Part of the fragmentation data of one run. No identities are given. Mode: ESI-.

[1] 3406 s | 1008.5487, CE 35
|| mass/charge || I(rel) ||
|| 353.278 || 17 ||
|| 443.325 || 4 ||
|| 538.492 || 5 ||
|| 649.431 || 5 ||
|| 654.499 || 16 ||
|| 667.492 || 100 ||
|| 671.292 || 27 ||
|| 672.060 || 4 ||
|| 764.349 || 21 ||
|| 784.407 || 38 ||
|| 795.429 || 10 ||
|| 877.494 || 9 ||
|| 878.512 || 13 ||
|| 879.472 || 85 ||
|| 964.209 || 9 ||
|| 986.245 || 6 ||
|| 987.794 || 4 ||
|| 990.433 || 49 ||

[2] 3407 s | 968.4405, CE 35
|| mass/charge || I(rel) ||
|| 327.127 || 2 ||
|| 365.439 || 1 ||
|| 409.179 || 4 ||
|| 415.371 || 3 ||
|| 487.297 || 2 ||
|| 497.486 || 1 ||
|| 498.365 || 1 ||
|| 657.436 || 1 ||
|| 706.351 || 1 ||
|| 724.396 || 19 ||
|| 835.565 || 1 ||
|| 839.444 || 100 ||
|| 906.560 || 4 ||
|| 924.515 || 4 ||
|| 950.451 || 31 ||

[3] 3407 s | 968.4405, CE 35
|| mass/charge || I(rel) ||
|| 327.196 || 2 ||
|| 365.256 || 2 ||
|| 409.180 || 6 ||
|| 410.352 || 2 ||
|| 415.394 || 2 ||
|| 487.285 || 2 ||
|| 498.385 || 2 ||
|| 724.445 || 22 ||
|| 725.477 || 10 ||
|| 836.466 || 2 ||
|| 839.460 || 100 ||
|| 840.449 || 54 ||
|| 906.482 || 3 ||
|| 907.601 || 2 ||
|| 924.486 || 5 ||
|| 925.613 || 4 ||
|| 950.408 || 28 ||
|| 951.495 || 18 ||

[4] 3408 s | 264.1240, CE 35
|| mass/charge || I(rel) ||
|| 103.018 || 2 ||
|| 115.999 || 100 ||
|| 146.965 || 36 ||
|| 164.049 || 30 ||
|| 202.150 || 2 ||
|| 203.192 || 2 ||
|| 220.178 || 21 ||
|| 246.143 || 2 ||

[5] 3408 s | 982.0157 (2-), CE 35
|| mass/charge || I(rel) ||
|| 768.859 || 1 ||
|| 839.145 || 1 ||
|| 902.755 || 2 ||
|| 938.296 || 68 ||
|| 960.227 || 100 ||

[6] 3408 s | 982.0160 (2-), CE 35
|| mass/charge || I(rel) ||
|| 695.180 || 1 ||
|| 829.980 || 1 ||
|| 838.239 || 6 ||
|| 839.239 || 2 ||
|| 902.382 || 4 ||
|| 903.238 || 1 ||
|| 938.034 || 65 ||
|| 959.949 || 100 ||

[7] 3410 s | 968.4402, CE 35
|| mass/charge || I(rel) ||
|| 327.303 || 2 ||
|| 365.348 || 2 ||
|| 409.268 || 5 ||
|| 415.373 || 2 ||
|| 487.426 || 2 ||
|| 497.356 || 1 ||
|| 724.408 || 22 ||
|| 725.434 || 10 ||
|| 835.386 || 2 ||
|| 837.677 || 1 ||
|| 839.458 || 100 ||
|| 840.535 || 52 ||
|| 906.450 || 3 ||
|| 907.478 || 1 ||
|| 924.495 || 5 ||
|| 925.513 || 2 ||
|| 950.443 || 37 ||
|| 951.453 || 14 ||

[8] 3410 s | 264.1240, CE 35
|| mass/charge || I(rel) ||
|| 102.987 || 2 ||
|| 115.984 || 100 ||
|| 147.028 || 37 ||
|| 164.027 || 31 ||
|| 202.130 || 2 ||
|| 203.118 || 2 ||
|| 220.193 || 26 ||
|| 246.264 || 4 ||

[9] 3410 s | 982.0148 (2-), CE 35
|| mass/charge || I(rel) ||
|| 838.929 || 2 ||
|| 902.546 || 1 ||
|| 938.307 || 66 ||
|| 960.214 || 100 ||

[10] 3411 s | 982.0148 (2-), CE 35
|| mass/charge || I(rel) ||
|| 695.134 || 1 ||
|| 768.401 || 1 ||
|| 769.128 || 1 ||
|| 829.618 || 2 ||
|| 830.703 || 1 ||
|| 838.281 || 5 ||
|| 839.156 || 2 ||
|| 902.535 || 5 ||
|| 911.054 || 2 ||
|| 938.016 || 76 ||
|| 938.764 || 1 ||
|| 951.083 || 2 ||
|| 959.949 || 100 ||
|| 960.675 || 2 ||
|| 963.439 || 1 ||

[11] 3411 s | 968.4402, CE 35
|| mass/charge || I(rel) ||
|| 327.285 || 1 ||
|| 409.237 || 2 ||
|| 410.219 || 3 ||
|| 415.471 || 2 ||
|| 416.467 || 2 ||
|| 707.488 || 1 ||
|| 724.351 || 5 ||
|| 725.400 || 19 ||
|| 726.520 || 6 ||
|| 839.394 || 13 ||
|| 840.466 || 100 ||
|| 841.442 || 34 ||
|| 907.481 || 3 ||
|| 908.580 || 3 ||
|| 925.570 || 3 ||
|| 926.582 || 3 ||
|| 951.460 || 35 ||
|| 952.520 || 11 ||

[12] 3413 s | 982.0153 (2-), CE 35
|| mass/charge || I(rel) ||
|| 768.803 || 2 ||
|| 838.395 || 1 ||
|| 839.202 || 1 ||
|| 902.525 || 2 ||
|| 938.306 || 68 ||
|| 951.348 || 1 ||
|| 960.218 || 100 ||

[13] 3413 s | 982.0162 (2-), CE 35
|| mass/charge || I(rel) ||
|| 768.783 || 1 ||
|| 829.709 || 1 ||
|| 838.377 || 5 ||
|| 902.200 || 5 ||
|| 938.038 || 71 ||
|| 960.040 || 100 ||

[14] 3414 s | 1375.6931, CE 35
|| mass/charge || I(rel) ||
|| 529.562 || 1 ||
|| 538.244 || 1 ||
|| 652.467 || 2 ||
|| 721.457 || 3 ||
|| 782.559 || 3 ||
|| 836.545 || 3 ||
|| 884.489 || 1 ||
|| 936.538 || 1 ||
|| 999.613 || 2 ||
|| 1033.496 || 2 ||
|| 1050.315 || 1 ||
|| 1136.356 || 1 ||
|| 1145.750 || 1 ||
|| 1146.579 || 7 ||
|| 1154.669 || 11 ||
|| 1242.616 || 6 ||
|| 1260.579 || 100 ||
|| 1357.568 || 49 ||

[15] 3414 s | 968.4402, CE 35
|| mass/charge || I(rel) ||
|| 409.158 || 4 ||
|| 410.165 || 4 ||
|| 415.316 || 2 ||
|| 416.367 || 1 ||
|| 488.462 || 1 ||
|| 724.435 || 6 ||
|| 725.445 || 20 ||
|| 726.511 || 5 ||
|| 836.460 || 2 ||
|| 839.598 || 19 ||
|| 840.524 || 100 ||
|| 841.479 || 32 ||
|| 907.559 || 2 ||
|| 908.523 || 2 ||
|| 925.540 || 6 ||
|| 926.519 || 2 ||
|| 951.461 || 37 ||
|| 952.477 || 12 ||

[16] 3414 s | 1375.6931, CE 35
|| mass/charge || I(rel) ||
|| 652.477 || 5 ||
|| 721.461 || 3 ||
|| 782.477 || 4 ||
|| 783.486 || 2 ||
|| 836.434 || 3 ||
|| 867.545 || 3 ||
|| 936.514 || 3 ||
|| 1033.500 || 4 ||
|| 1146.569 || 9 ||
|| 1147.631 || 7 ||
|| 1154.514 || 8 ||
|| 1155.591 || 11 ||
|| 1242.675 || 5 ||
|| 1243.693 || 5 ||
|| 1260.594 || 100 ||
|| 1261.616 || 88 ||
|| 1357.560 || 58 ||
|| 1358.565 || 50 ||

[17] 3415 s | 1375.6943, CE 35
|| mass/charge || I(rel) ||
|| 538.321 || 1 ||
|| 592.446 || 2 ||
|| 652.430 || 3 ||
|| 721.591 || 3 ||
|| 782.521 || 3 ||
|| 836.470 || 3 ||
|| 867.575 || 2 ||
|| 936.317 || 1 ||
|| 953.641 || 1 ||
|| 1033.539 || 3 ||
|| 1050.490 || 1 ||
|| 1145.953 || 3 ||
|| 1146.701 || 5 ||
|| 1154.743 || 12 ||
|| 1242.616 || 8 ||
|| 1260.648 || 100 ||
|| 1357.601 || 53 ||

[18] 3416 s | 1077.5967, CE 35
|| mass/charge || I(rel) ||
|| 865.633 || 1 ||
|| 902.555 || 1 ||
|| 1033.575 || 100 ||

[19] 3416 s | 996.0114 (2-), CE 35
|| mass/charge || I(rel) ||
|| 934.519 || 1 ||
|| 943.253 || 100 ||
|| 944.059 || 1 ||
|| 965.243 || 19 ||
|| 974.344 || 7 ||

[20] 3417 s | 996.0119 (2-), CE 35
|| mass/charge || I(rel) ||
|| 934.199 || 1 ||
|| 943.061 || 100 ||
|| 956.011 || 1 ||
|| 965.161 || 18 ||
|| 974.110 || 9 ||
|| 1985.517 || 6 ||

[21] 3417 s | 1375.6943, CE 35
|| mass/charge || I(rel) ||
|| 538.270 || 2 ||
|| 652.449 || 4 ||
|| 721.473 || 4 ||
|| 782.420 || 3 ||
|| 836.553 || 3 ||
|| 867.589 || 2 ||
|| 936.468 || 2 ||
|| 1033.533 || 3 ||
|| 1146.505 || 10 ||
|| 1147.546 || 4 ||
|| 1154.568 || 11 ||
|| 1155.730 || 5 ||
|| 1242.668 || 6 ||
|| 1243.609 || 3 ||
|| 1260.608 || 100 ||
|| 1261.680 || 50 ||
|| 1357.569 || 56 ||
|| 1358.571 || 31 ||

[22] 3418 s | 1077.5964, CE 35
|| mass/charge || I(rel) ||
|| 902.573 || 1 ||
|| 1033.607 || 100 ||

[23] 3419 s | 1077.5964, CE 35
|| mass/charge || I(rel) ||
|| 1033.592 || 100 ||
|| 1034.589 || 88 ||

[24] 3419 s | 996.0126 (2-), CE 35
|| mass/charge || I(rel) ||
|| 934.332 || 2 ||
|| 943.278 || 100 ||
|| 965.195 || 17 ||
|| 974.262 || 8 ||

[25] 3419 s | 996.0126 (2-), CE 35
|| mass/charge || I(rel) ||
|| 934.151 || 1 ||
|| 943.065 || 100 ||
|| 952.096 || 1 ||
|| 964.994 || 17 ||
|| 974.039 || 6 ||

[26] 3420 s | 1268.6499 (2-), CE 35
|| mass/charge || I(rel) ||
|| 863.554 || 15 ||
|| 960.529 || 72 ||
|| 961.547 || 16 ||
|| 997.962 || 14 ||
|| 1006.619 || 37 ||
|| 1007.223 || 14 ||
|| 1106.531 || 16 ||
|| 1146.733 || 11 ||
|| 1195.366 || 14 ||
|| 1204.395 || 100 ||
|| 1247.901 || 29 ||
|| 1250.878 || 9 ||
|| 1251.600 || 31 ||
|| 1413.697 || 13 ||
|| 1430.684 || 29 ||
|| 1541.768 || 12 ||
|| 1558.702 || 51 ||
|| 1559.792 || 32 ||

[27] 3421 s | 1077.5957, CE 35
|| mass/charge || I(rel) ||
|| 902.547 || 2 ||
|| 1033.582 || 100 ||

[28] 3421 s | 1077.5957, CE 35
|| mass/charge || I(rel) ||
|| 902.591 || 1 ||
|| 1033.626 || 100 ||
|| 1034.573 || 37 ||

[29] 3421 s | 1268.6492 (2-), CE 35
|| mass/charge || I(rel) ||
|| 863.501 || 14 ||
|| 942.258 || 12 ||
|| 960.510 || 68 ||
|| 961.518 || 16 ||
|| 997.823 || 13 ||
|| 1006.833 || 62 ||
|| 1088.473 || 10 ||
|| 1106.538 || 18 ||
|| 1195.469 || 19 ||
|| 1204.351 || 100 ||
|| 1238.821 || 15 ||
|| 1248.004 || 25 ||
|| 1251.004 || 15 ||
|| 1251.717 || 17 ||
|| 1429.738 || 11 ||
|| 1430.701 || 29 ||
|| 1558.734 || 58 ||
|| 1559.714 || 34 ||

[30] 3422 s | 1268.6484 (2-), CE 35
|| mass/charge || I(rel) ||
|| 863.634 || 20 ||
|| 942.399 || 19 ||
|| 960.537 || 100 ||
|| 961.553 || 46 ||
|| 998.081 || 23 ||
|| 1006.502 || 29 ||
|| 1007.236 || 61 ||
|| 1106.593 || 21 ||
|| 1195.539 || 25 ||
|| 1204.079 || 69 ||
|| 1204.852 || 100 ||
|| 1248.018 || 36 ||
|| 1251.363 || 40 ||
|| 1430.753 || 41 ||
|| 1431.766 || 24 ||
|| 1558.729 || 69 ||
|| 1559.786 || 63 ||
|| 1560.746 || 17 ||

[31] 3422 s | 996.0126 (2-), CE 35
|| mass/charge || I(rel) ||
|| 943.253 || 100 ||
|| 956.052 || 1 ||
|| 965.218 || 19 ||
|| 974.268 || 8 ||

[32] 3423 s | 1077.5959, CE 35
|| mass/charge || I(rel) ||
|| 902.561 || 1 ||
|| 1033.639 || 100 ||
|| 1034.585 || 54 ||

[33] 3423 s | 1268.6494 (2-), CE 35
|| mass/charge || I(rel) ||
|| 863.549 || 14 ||
|| 942.284 || 14 ||
|| 960.473 || 73 ||
|| 961.499 || 23 ||
|| 997.964 || 12 ||
|| 1006.814 || 64 ||
|| 1106.601 || 19 ||
|| 1146.947 || 12 ||
|| 1195.538 || 25 ||
|| 1204.377 || 100 ||
|| 1247.807 || 21 ||
|| 1251.231 || 29 ||
|| 1429.639 || 11 ||
|| 1430.706 || 31 ||
|| 1558.720 || 65 ||
|| 1559.775 || 30 ||
|| 1576.687 || 11 ||
|| 1959.992 || 17 ||

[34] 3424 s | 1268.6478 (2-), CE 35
|| mass/charge || I(rel) ||
|| 863.527 || 12 ||
|| 960.539 || 70 ||
|| 961.543 || 23 ||
|| 1006.843 || 56 ||
|| 1106.610 || 14 ||
|| 1195.470 || 17 ||
|| 1196.137 || 15 ||
|| 1203.753 || 16 ||
|| 1204.679 || 100 ||
|| 1247.987 || 20 ||
|| 1251.361 || 32 ||
|| 1413.753 || 12 ||
|| 1429.873 || 16 ||
|| 1430.785 || 21 ||
|| 1431.812 || 14 ||
|| 1558.698 || 54 ||
|| 1559.743 || 38 ||
|| 1560.857 || 11 ||

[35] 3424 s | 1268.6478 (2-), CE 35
|| mass/charge || I(rel) ||
|| 863.573 || 21 ||
|| 960.515 || 91 ||
|| 997.784 || 18 ||
|| 1006.548 || 57 ||
|| 1088.597 || 13 ||
|| 1106.555 || 31 ||
|| 1128.145 || 8 ||
|| 1146.760 || 19 ||
|| 1195.440 || 28 ||
|| 1204.127 || 100 ||
|| 1247.641 || 32 ||
|| 1251.058 || 28 ||
|| 1413.700 || 16 ||
|| 1429.895 || 24 ||
|| 1430.786 || 34 ||
|| 1558.718 || 84 ||
|| 1559.657 || 9 ||
|| 1576.644 || 15 ||

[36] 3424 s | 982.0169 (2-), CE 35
|| mass/charge || I(rel) ||
|| 938.089 || 31 ||
|| 938.761 || 46 ||
|| 960.273 || 100 ||
|| 961.059 || 16 ||

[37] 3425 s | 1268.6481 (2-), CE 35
|| mass/charge || I(rel) ||
|| 863.623 || 21 ||
|| 942.515 || 23 ||
|| 960.562 || 100 ||
|| 961.547 || 34 ||
|| 997.956 || 19 ||
|| 1006.804 || 94 ||
|| 1106.568 || 23 ||
|| 1195.516 || 29 ||
|| 1204.056 || 62 ||
|| 1204.801 || 97 ||
|| 1248.052 || 39 ||
|| 1251.339 || 31 ||
|| 1413.859 || 19 ||
|| 1430.679 || 41 ||
|| 1431.714 || 17 ||
|| 1558.759 || 66 ||
|| 1559.739 || 49 ||
|| 1560.765 || 20 ||

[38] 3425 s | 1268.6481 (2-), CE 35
|| mass/charge || I(rel) ||
|| 863.653 || 16 ||
|| 942.075 || 10 ||
|| 960.541 || 84 ||
|| 997.745 || 15 ||
|| 1006.612 || 70 ||
|| 1088.529 || 13 ||
|| 1106.603 || 21 ||
|| 1146.791 || 11 ||
|| 1195.425 || 29 ||
|| 1204.137 || 100 ||
|| 1247.628 || 33 ||
|| 1251.432 || 17 ||
|| 1413.693 || 15 ||
|| 1429.808 || 24 ||
|| 1430.719 || 34 ||
|| 1540.688 || 9 ||
|| 1558.765 || 91 ||
|| 1576.809 || 15 ||

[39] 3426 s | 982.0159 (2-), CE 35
|| mass/charge || I(rel) ||
|| 938.308 || 91 ||
|| 939.087 || 21 ||
|| 951.388 || 1 ||
|| 959.993 || 81 ||
|| 960.680 || 100 ||

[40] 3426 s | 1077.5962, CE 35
|| mass/charge || I(rel) ||
|| 1034.560 || 100 ||
|| 1035.578 || 20 ||

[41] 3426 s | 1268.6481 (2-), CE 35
|| mass/charge || I(rel) ||
|| 960.548 || 77 ||
|| 961.551 || 54 ||
|| 998.271 || 20 ||
|| 1006.953 || 74 ||
|| 1007.777 || 33 ||
|| 1106.750 || 20 ||
|| 1107.573 || 21 ||
|| 1196.135 || 28 ||
|| 1204.625 || 100 ||
|| 1205.337 || 81 ||
|| 1248.311 || 45 ||
|| 1251.545 || 35 ||
|| 1252.439 || 29 ||
|| 1430.934 || 39 ||
|| 1431.794 || 28 ||
|| 1558.888 || 56 ||
|| 1559.805 || 71 ||
|| 1560.779 || 32 ||

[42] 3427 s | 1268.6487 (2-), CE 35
|| mass/charge || I(rel) ||
|| 863.600 || 19 ||
|| 942.191 || 15 ||
|| 960.490 || 87 ||
|| 997.595 || 14 ||
|| 1006.629 || 62 ||
|| 1071.295 || 12 ||
|| 1106.584 || 22 ||
|| 1146.640 || 12 ||
|| 1195.360 || 30 ||
|| 1204.090 || 100 ||
|| 1247.595 || 33 ||
|| 1250.965 || 20 ||
|| 1413.685 || 13 ||
|| 1429.701 || 20 ||
|| 1430.778 || 33 ||
|| 1540.709 || 10 ||
|| 1558.772 || 90 ||
|| 1576.777 || 17 ||

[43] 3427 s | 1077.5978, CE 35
|| mass/charge || I(rel) ||
|| 903.610 || 1 ||
|| 1034.591 || 100 ||
|| 1035.593 || 39 ||

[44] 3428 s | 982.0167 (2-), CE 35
|| mass/charge || I(rel) ||
|| 938.365 || 100 ||
|| 939.122 || 16 ||
|| 960.079 || 94 ||
|| 960.691 || 91 ||

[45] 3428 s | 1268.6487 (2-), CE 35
|| mass/charge || I(rel) ||
|| 942.610 || 20 ||
|| 960.535 || 91 ||
|| 961.538 || 67 ||
|| 1007.036 || 85 ||
|| 1007.851 || 43 ||
|| 1106.635 || 24 ||
|| 1196.276 || 38 ||
|| 1204.560 || 100 ||
|| 1205.314 || 95 ||
|| 1247.957 || 20 ||
|| 1248.640 || 28 ||
|| 1251.576 || 29 ||
|| 1252.339 || 24 ||
|| 1430.736 || 38 ||
|| 1431.759 || 48 ||
|| 1558.830 || 53 ||
|| 1559.741 || 92 ||
|| 1560.754 || 30 ||

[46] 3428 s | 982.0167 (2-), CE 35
|| mass/charge || I(rel) ||
|| 938.786 || 65 ||
|| 939.633 || 6 ||
|| 960.255 || 13 ||
|| 960.889 || 100 ||

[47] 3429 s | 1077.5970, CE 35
|| mass/charge || I(rel) ||
|| 1034.618 || 100 ||
|| 1035.576 || 26 ||

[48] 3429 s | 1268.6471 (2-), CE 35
|| mass/charge || I(rel) ||
|| 863.495 || 14 ||
|| 942.775 || 15 ||
|| 960.511 || 57 ||
|| 961.537 || 45 ||
|| 1007.007 || 54 ||
|| 1007.747 || 33 ||
|| 1106.563 || 16 ||
|| 1196.286 || 25 ||
|| 1204.830 || 100 ||
|| 1205.801 || 14 ||
|| 1248.354 || 34 ||
|| 1251.530 || 24 ||
|| 1252.425 || 23 ||
|| 1430.723 || 26 ||
|| 1431.721 || 26 ||
|| 1558.796 || 30 ||
|| 1559.771 || 56 ||
|| 1560.790 || 24 ||

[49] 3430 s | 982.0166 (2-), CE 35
|| mass/charge || I(rel) ||
|| 938.601 || 40 ||
|| 939.246 || 23 ||
|| 960.735 || 100 ||

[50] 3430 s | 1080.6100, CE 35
|| mass/charge || I(rel) ||
|| 904.541 || 1 ||
|| 1034.047 || 2 ||
|| 1035.602 || 100 ||
|| 1036.623 || 88 ||

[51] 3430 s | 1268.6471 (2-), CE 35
|| mass/charge || I(rel) ||
|| 960.577 || 46 ||
|| 961.563 || 51 ||
|| 962.561 || 25 ||
|| 1007.409 || 73 ||
|| 1196.179 || 22 ||
|| 1196.844 || 29 ||
|| 1205.089 || 100 ||
|| 1205.766 || 53 ||
|| 1248.872 || 34 ||
|| 1252.039 || 35 ||
|| 1252.797 || 22 ||
|| 1430.561 || 22 ||
|| 1431.681 || 23 ||
|| 1432.734 || 23 ||
|| 1558.885 || 18 ||
|| 1559.764 || 45 ||
|| 1560.741 || 52 ||
|| 1561.773 || 17 ||

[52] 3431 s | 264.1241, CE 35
|| mass/charge || I(rel) ||
|| 99.988 || 3 ||
|| 116.040 || 54 ||
|| 127.965 || 29 ||
|| 146.958 || 26 ||
|| 154.974 || 2 ||
|| 164.082 || 9 ||
|| 202.093 || 100 ||
|| 220.186 || 7 ||
|| 246.165 || 33 ||

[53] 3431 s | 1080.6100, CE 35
|| mass/charge || I(rel) ||
|| 904.457 || 2 ||
|| 1034.132 || 3 ||
|| 1035.014 || 13 ||
|| 1035.653 || 88 ||
|| 1036.683 || 100 ||

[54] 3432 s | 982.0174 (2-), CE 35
|| mass/charge || I(rel) ||
|| 938.840 || 66 ||
|| 960.161 || 6 ||
|| 960.764 || 100 ||

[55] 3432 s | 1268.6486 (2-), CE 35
|| mass/charge || I(rel) ||
|| 960.526 || 52 ||
|| 961.545 || 59 ||
|| 962.523 || 34 ||
|| 1007.050 || 31 ||
|| 1007.786 || 74 ||
|| 1196.039 || 20 ||
|| 1196.738 || 24 ||
|| 1205.148 || 100 ||
|| 1205.757 || 46 ||
|| 1249.073 || 37 ||
|| 1251.979 || 40 ||
|| 1252.921 || 28 ||
|| 1430.685 || 20 ||
|| 1431.762 || 32 ||
|| 1432.731 || 22 ||
|| 1558.780 || 18 ||
|| 1559.779 || 58 ||
|| 1560.777 || 58 ||

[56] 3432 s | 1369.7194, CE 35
|| mass/charge || I(rel) ||
|| 438.510 || 6 ||
|| 495.472 || 11 ||
|| 623.584 || 5 ||
|| 629.431 || 18 ||
|| 646.487 || 6 ||
|| 741.594 || 6 ||
|| 759.451 || 20 ||
|| 836.466 || 19 ||
|| 893.528 || 25 ||
|| 953.536 || 7 ||
|| 971.561 || 100 ||
|| 1004.656 || 10 ||
|| 1021.565 || 10 ||
|| 1068.635 || 47 ||
|| 1184.607 || 9 ||
|| 1347.307 || 5 ||
|| 1351.657 || 51 ||
|| 1352.682 || 24 ||

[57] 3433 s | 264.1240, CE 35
|| mass/charge || I(rel) ||
|| 100.028 || 2 ||
|| 115.976 || 39 ||
|| 118.944 || 1 ||
|| 127.956 || 29 ||
|| 147.029 || 23 ||
|| 155.056 || 2 ||
|| 164.049 || 5 ||
|| 202.086 || 100 ||
|| 220.159 || 3 ||
|| 246.185 || 33 ||

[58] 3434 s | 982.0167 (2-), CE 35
|| mass/charge || I(rel) ||
|| 938.293 || 74 ||
|| 960.216 || 100 ||

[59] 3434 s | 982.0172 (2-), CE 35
|| mass/charge || I(rel) ||
|| 938.054 || 83 ||
|| 951.191 || 1 ||
|| 959.988 || 100 ||

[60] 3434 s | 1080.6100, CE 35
|| mass/charge || I(rel) ||
|| 1034.049 || 2 ||
|| 1035.574 || 100 ||
|| 1036.607 || 31 ||

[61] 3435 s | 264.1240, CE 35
|| mass/charge || I(rel) ||
|| 100.087 || 3 ||
|| 116.030 || 37 ||
|| 117.072 || 4 ||
|| 128.031 || 34 ||
|| 129.103 || 5 ||
|| 147.010 || 24 ||
|| 148.066 || 5 ||
|| 155.137 || 2 ||
|| 164.048 || 4 ||
|| 172.006 || 1 ||
|| 202.144 || 100 ||
|| 203.196 || 32 ||
|| 220.157 || 4 ||
|| 221.203 || 2 ||
|| 246.114 || 31 ||
|| 247.206 || 11 ||

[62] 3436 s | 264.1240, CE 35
|| mass/charge || I(rel) ||
|| 100.042 || 2 ||
|| 116.063 || 27 ||
|| 128.041 || 28 ||
|| 146.938 || 18 ||
|| 155.039 || 2 ||
|| 163.988 || 3 ||
|| 202.097 || 100 ||
|| 220.110 || 3 ||
|| 246.167 || 35 ||

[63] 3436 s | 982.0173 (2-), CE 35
|| mass/charge || I(rel) ||
|| 938.293 || 70 ||
|| 960.207 || 100 ||

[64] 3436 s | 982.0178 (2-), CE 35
|| mass/charge || I(rel) ||
|| 938.004 || 86 ||
|| 959.959 || 100 ||

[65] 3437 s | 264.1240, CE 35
|| mass/charge || I(rel) ||
|| 100.068 || 3 ||
|| 115.978 || 34 ||
|| 117.076 || 4 ||
|| 128.018 || 35 ||
|| 128.999 || 5 ||
|| 146.988 || 22 ||
|| 148.054 || 5 ||
|| 155.056 || 2 ||
|| 164.134 || 3 ||
|| 202.113 || 100 ||
|| 203.129 || 33 ||
|| 220.203 || 2 ||
|| 246.117 || 34 ||
|| 247.194 || 10 ||

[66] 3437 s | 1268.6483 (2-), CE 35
|| mass/charge || I(rel) ||
|| 960.573 || 36 ||
|| 961.535 || 43 ||
|| 962.566 || 19 ||
|| 998.707 || 16 ||
|| 1007.455 || 58 ||
|| 1008.206 || 16 ||
|| 1107.593 || 13 ||
|| 1196.372 || 28 ||
|| 1205.118 || 100 ||
|| 1205.812 || 35 ||
|| 1248.660 || 20 ||
|| 1252.221 || 40 ||
|| 1430.817 || 12 ||
|| 1431.729 || 24 ||
|| 1432.747 || 16 ||
|| 1558.728 || 13 ||
|| 1559.766 || 39 ||
|| 1560.762 || 39 ||

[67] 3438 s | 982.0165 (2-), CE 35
|| mass/charge || I(rel) ||
|| 938.280 || 69 ||
|| 960.247 || 100 ||

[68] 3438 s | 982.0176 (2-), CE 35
|| mass/charge || I(rel) ||
|| 938.051 || 74 ||
|| 951.107 || 1 ||
|| 959.971 || 100 ||

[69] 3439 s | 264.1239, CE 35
|| mass/charge || I(rel) ||
|| 99.947 || 3 ||
|| 115.989 || 29 ||
|| 116.974 || 5 ||
|| 127.975 || 35 ||
|| 129.028 || 7 ||
|| 146.977 || 20 ||
|| 148.025 || 5 ||
|| 155.055 || 2 ||
|| 164.014 || 2 ||
|| 202.127 || 100 ||
|| 203.131 || 44 ||
|| 220.150 || 2 ||
|| 246.101 || 34 ||
|| 247.157 || 16 ||

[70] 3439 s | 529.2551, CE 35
|| mass/charge || I(rel) ||
|| 202.090 || 2 ||
|| 264.089 || 100 ||

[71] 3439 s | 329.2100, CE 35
|| mass/charge || I(rel) ||
|| 116.029 || 100 ||
|| 130.019 || 6 ||
|| 168.172 || 4 ||
|| 171.139 || 9 ||
|| 180.234 || 1 ||
|| 194.137 || 19 ||
|| 199.056 || 1 ||
|| 212.141 || 64 ||
|| 215.150 || 4 ||
|| 257.217 || 1 ||
|| 267.072 || 2 ||
|| 285.242 || 19 ||
|| 311.188 || 10 ||
|| 312.017 || 1 ||
|| 313.249 || 1 ||

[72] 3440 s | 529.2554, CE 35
|| mass/charge || I(rel) ||
|| 202.112 || 3 ||
|| 246.064 || 1 ||
|| 264.129 || 100 ||
|| 485.338 || 1 ||

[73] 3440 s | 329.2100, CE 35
|| mass/charge || I(rel) ||
|| 115.985 || 100 ||
|| 130.026 || 7 ||
|| 131.083 || 1 ||
|| 168.147 || 3 ||
|| 171.205 || 9 ||
|| 180.171 || 2 ||
|| 194.157 || 22 ||
|| 198.196 || 2 ||
|| 199.201 || 2 ||
|| 211.149 || 1 ||
|| 212.191 || 85 ||
|| 215.120 || 3 ||
|| 225.215 || 1 ||
|| 267.101 || 2 ||
|| 281.149 || 4 ||
|| 285.210 || 28 ||
|| 311.118 || 7 ||
|| 312.095 || 4 ||

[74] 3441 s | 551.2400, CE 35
|| mass/charge || I(rel) ||
|| 202.045 || 6 ||
|| 246.141 || 1 ||
|| 264.144 || 100 ||
|| 286.291 || 2 ||
|| 532.272 || 1 ||
|| 533.335 || 5 ||

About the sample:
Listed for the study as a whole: food metagenome, blank sample
Acquired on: LTQ-FT (Thermo Fisher Scientific)
Run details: food: Cheese (Parmesan); organism: food metagenome
Title: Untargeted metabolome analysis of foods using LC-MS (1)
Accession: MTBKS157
